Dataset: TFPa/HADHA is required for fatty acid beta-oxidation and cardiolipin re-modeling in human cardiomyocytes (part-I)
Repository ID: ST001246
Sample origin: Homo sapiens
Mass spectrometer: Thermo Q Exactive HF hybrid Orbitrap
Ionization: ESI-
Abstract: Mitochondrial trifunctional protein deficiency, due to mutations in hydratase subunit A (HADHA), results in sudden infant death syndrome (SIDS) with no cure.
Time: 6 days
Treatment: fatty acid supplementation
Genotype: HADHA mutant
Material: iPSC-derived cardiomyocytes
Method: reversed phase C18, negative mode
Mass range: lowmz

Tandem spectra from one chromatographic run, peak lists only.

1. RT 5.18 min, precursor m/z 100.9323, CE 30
strong (>30%): 100.9324
weak (<5%): 93.8055 94.8561

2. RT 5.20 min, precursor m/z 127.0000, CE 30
strong (>30%): 73.2460 73.7252 75.1577 85.1273

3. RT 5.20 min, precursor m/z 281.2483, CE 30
strong (>30%): 281.2485
weak (<5%): 220.6363

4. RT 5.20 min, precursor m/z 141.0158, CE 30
strong (>30%): 78.7213 92.0145 129.3097 141.0196

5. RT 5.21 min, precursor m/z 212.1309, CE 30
strong (>30%): 141.0005 146.0965 148.1122
medium (5-30%): 92.0493 134.0270 136.0428 156.0115

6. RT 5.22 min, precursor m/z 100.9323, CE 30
strong (>30%): 100.9324
weak (<5%): 72.9671 86.8941

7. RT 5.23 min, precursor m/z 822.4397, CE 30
strong (>30%): 78.9579 196.8947 239.2377 822.4398
medium (5-30%): 99.9245 115.9197 141.9595 179.8918 303.2315 304.2436 375.2320 502.2045 762.3949 804.4301

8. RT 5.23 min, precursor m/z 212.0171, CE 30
strong (>30%): 141.0004 146.0966 148.1121
medium (5-30%): 92.0493 134.0268 136.0426 156.0115

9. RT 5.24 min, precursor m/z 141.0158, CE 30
strong (>30%): 95.0582 101.4016 130.6565 141.0197

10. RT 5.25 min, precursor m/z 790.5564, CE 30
strong (>30%): 78.9577 168.0422 716.5803
medium (5-30%): 715.5767
weak (<5%): 169.0460

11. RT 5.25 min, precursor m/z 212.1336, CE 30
strong (>30%): 146.0966 148.1121
medium (5-30%): 92.0494 136.0426 141.0004 156.0113 212.1360

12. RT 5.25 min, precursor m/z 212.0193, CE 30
strong (>30%): 92.0493 141.0005 146.0966 148.1122
medium (5-30%): 136.0425 156.0115

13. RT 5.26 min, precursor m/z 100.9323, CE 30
strong (>30%): 100.9324
weak (<5%): 72.2095 74.6856

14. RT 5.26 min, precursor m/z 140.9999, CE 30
strong (>30%): 74.4726 87.1356

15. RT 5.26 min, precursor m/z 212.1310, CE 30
strong (>30%): 92.0493 141.0005 146.0965 148.1121
medium (5-30%): 136.0426 156.0114

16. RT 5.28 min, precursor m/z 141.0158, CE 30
strong (>30%): 88.9210 107.9747 114.0081 141.0188

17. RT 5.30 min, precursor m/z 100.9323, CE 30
strong (>30%): 100.9324
weak (<5%): 96.8392

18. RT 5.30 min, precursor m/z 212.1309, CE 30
strong (>30%): 141.0005 146.0965 148.1121
medium (5-30%): 92.0493 136.0426 156.0116
weak (<5%): 134.0269

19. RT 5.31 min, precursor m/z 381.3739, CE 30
strong (>30%): 381.3740
weak (<5%): 118.9830 217.5125

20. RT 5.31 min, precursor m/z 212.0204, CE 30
strong (>30%): 92.0493 146.0965 148.1122
medium (5-30%): 134.0269 136.0426 141.0004 156.0115

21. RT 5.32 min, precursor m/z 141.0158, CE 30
strong (>30%): 94.9593 114.0086 141.0194

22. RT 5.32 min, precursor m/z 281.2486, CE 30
strong (>30%): 281.2487
weak (<5%): 220.6349

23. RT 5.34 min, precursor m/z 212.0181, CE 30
strong (>30%): 146.0965 148.1122
medium (5-30%): 92.0493 136.0428 141.0004 156.0114
weak (<5%): 134.0272

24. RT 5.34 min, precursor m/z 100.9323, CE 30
strong (>30%): 100.9323
weak (<5%): 77.5272 93.1391

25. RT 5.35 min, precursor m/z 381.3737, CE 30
strong (>30%): 381.3741
weak (<5%): 212.6741 212.6984

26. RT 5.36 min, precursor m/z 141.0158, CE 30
strong (>30%): 114.0091 137.0029 141.0197

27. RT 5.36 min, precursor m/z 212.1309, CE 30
strong (>30%): 146.0965 148.1122
medium (5-30%): 92.0493 134.0269 136.0426 141.0004 156.0116

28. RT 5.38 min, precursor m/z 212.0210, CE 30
strong (>30%): 146.0965 148.1122
medium (5-30%): 92.0493 134.0273 136.0428 141.0004 156.0116

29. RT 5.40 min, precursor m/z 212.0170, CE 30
strong (>30%): 92.0494 146.0965 148.1121
medium (5-30%): 136.0426 141.0005 156.0117

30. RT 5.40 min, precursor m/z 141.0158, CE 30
strong (>30%): 141.0193
medium (5-30%): 77.9548 85.5846

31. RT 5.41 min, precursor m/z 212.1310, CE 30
strong (>30%): 92.0493 141.0004 146.0965 148.1121
medium (5-30%): 134.0266 136.0425 156.0114

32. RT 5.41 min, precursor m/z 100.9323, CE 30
strong (>30%): 99.9246 100.9324

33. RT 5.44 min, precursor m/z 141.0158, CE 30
strong (>30%): 114.0086 141.0196
medium (5-30%): 77.2270 79.8481 127.4905

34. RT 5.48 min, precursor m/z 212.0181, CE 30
strong (>30%): 146.0965 148.1122
medium (5-30%): 92.0493 136.0427 141.0005 156.0114

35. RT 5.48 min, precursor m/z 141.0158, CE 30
strong (>30%): 141.0194
medium (5-30%): 75.7961 83.3304 119.8273

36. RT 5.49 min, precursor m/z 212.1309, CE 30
strong (>30%): 146.0964 148.1122
medium (5-30%): 92.0493 134.0271 136.0426 141.0004 156.0117

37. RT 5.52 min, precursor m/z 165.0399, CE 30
strong (>30%): 149.0086 165.0400

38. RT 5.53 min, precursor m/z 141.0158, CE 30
strong (>30%): 85.3849 101.4619 130.3655 141.0196

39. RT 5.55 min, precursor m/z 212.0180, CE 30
strong (>30%): 141.0004 146.0966 148.1121
medium (5-30%): 92.0493 136.0429 156.0115

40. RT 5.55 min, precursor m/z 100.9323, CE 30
strong (>30%): 100.9323
weak (<5%): 82.7703 83.8285 91.6838 91.9805

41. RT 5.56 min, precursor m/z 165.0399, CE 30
strong (>30%): 149.0086 165.0400
weak (<5%): 74.9894

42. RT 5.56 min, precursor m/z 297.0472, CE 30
strong (>30%): 297.0472
medium (5-30%): 149.0085 264.9853 281.0169
weak (<5%): 163.0615 189.2429 202.0970 212.1431 260.3264

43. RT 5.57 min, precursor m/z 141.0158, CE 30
strong (>30%): 100.5999 102.1711 108.5567 110.4030 136.7188 141.0195

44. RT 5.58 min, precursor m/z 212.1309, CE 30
strong (>30%): 146.0965 148.1122
medium (5-30%): 92.0493 134.0268 136.0426 141.0005 156.0113

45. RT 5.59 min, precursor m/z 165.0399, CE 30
strong (>30%): 149.0086 165.0399

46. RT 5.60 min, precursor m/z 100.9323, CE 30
strong (>30%): 100.9323
weak (<5%): 70.5854

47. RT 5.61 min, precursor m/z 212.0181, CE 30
strong (>30%): 146.0965 148.1122
medium (5-30%): 92.0493 134.0271 136.0427 141.0004 156.0115

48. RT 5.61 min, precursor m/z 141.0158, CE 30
strong (>30%): 141.0197
medium (5-30%): 72.7385 76.7561

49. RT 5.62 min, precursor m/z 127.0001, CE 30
strong (>30%): 73.9833 79.0358 80.0477 84.9245 85.0442 95.0243 97.9810 98.8997 99.9244 101.0093 110.1344 117.0652 122.9142

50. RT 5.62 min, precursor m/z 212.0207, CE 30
strong (>30%): 92.0493 141.0004 146.0965 148.1122
medium (5-30%): 136.0425 156.0116

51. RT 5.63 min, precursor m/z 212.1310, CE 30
strong (>30%): 141.0004 146.0965 148.1122
medium (5-30%): 92.0493 134.0272 136.0428 156.0115

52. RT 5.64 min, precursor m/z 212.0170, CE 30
strong (>30%): 146.0965 148.1122
medium (5-30%): 92.0493 134.0271 136.0427 141.0005 156.0115

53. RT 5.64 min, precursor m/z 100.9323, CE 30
strong (>30%): 100.9324
weak (<5%): 72.7443

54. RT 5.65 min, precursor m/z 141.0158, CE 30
strong (>30%): 141.0195
medium (5-30%): 72.4658 89.8563 92.4683 94.4243 114.0089

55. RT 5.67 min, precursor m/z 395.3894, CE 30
strong (>30%): 395.3895
weak (<5%): 98.8445 98.8523

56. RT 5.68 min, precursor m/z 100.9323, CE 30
strong (>30%): 100.9324
weak (<5%): 98.3932

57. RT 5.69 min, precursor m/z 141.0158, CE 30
strong (>30%): 72.0576 86.9775 141.0184

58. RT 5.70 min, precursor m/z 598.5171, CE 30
strong (>30%): 538.5256
medium (5-30%): 280.2646 298.2962 536.5225 537.5266
weak (<5%): 490.4955

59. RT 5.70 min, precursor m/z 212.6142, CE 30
strong (>30%): 92.0493 141.0004 146.0965 148.1122
medium (5-30%): 134.0271 136.0427 147.0999 149.1157 156.0116

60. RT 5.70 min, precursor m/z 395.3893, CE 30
strong (>30%): 395.3896
weak (<5%): 98.8445 98.8527
